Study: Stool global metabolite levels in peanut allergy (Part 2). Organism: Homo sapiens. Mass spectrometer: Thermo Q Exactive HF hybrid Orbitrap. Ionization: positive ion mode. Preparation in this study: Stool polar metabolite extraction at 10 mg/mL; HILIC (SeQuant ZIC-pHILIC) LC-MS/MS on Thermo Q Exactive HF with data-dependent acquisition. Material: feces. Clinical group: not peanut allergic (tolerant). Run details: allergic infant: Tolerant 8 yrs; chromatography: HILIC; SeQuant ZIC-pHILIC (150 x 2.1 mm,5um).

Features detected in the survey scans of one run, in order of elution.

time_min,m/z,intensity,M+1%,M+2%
2.99,105.070,2.6e5,-,-
2.99,295.192,2.4e5,-,-
2.99,328.250,2.3e5,30,-
2.99,331.216,2.2e5,36,-
2.99,421.305,2.1e5,-,-
2.99,149.024,1.8e5,-,-
2.99,95.086,1.5e5,-,-
3.01,246.099,5.0e5,-,-
3.01,317.269,4.9e5,-,-
3.01,388.182,3.8e5,19,-
3.01,236.113,3.1e5,-,-
3.01,210.135,2.7e5,-,-
3.01,421.309,2.2e5,-,-
3.01,290.270,2.1e5,-,-
3.01,295.190,1.5e5,-,-
3.07,316.213,3.8e5,19,-
3.07,407.297,3.3e5,-,-
3.07,243.685,2.5e5,-,-
3.07,194.140,2.3e5,-,-
3.07,630.390,2.0e5,-,-
3.07,423.325,1.7e5,-,-
3.07,293.212,1.4e5,-,-
3.07,158.154,1.4e5,-,-
3.10,513.319,4.0e5,-,-
3.10,316.211,3.3e5,21,-
3.10,256.170,1.8e5,-,-
3.10,241.174,1.8e5,-,-
3.12,228.196,4.1e5,-,-
3.12,509.309,1.7e5,42,-
3.12,389.267,1.5e5,-,-
3.15,88.022,7.1e5,-,-
3.15,203.121,6.3e5,-,-
3.15,542.339,5.1e5,93,-
3.15,601.158,4.7e5,26,-
3.15,542.669,4.2e5,86,-
3.15,572.020,3.9e5,-,-
3.15,302.176,3.6e5,-,-
3.15,695.430,3.6e5,-,-
3.15,827.002,3.3e5,56,-
3.15,586.367,3.0e5,102,-
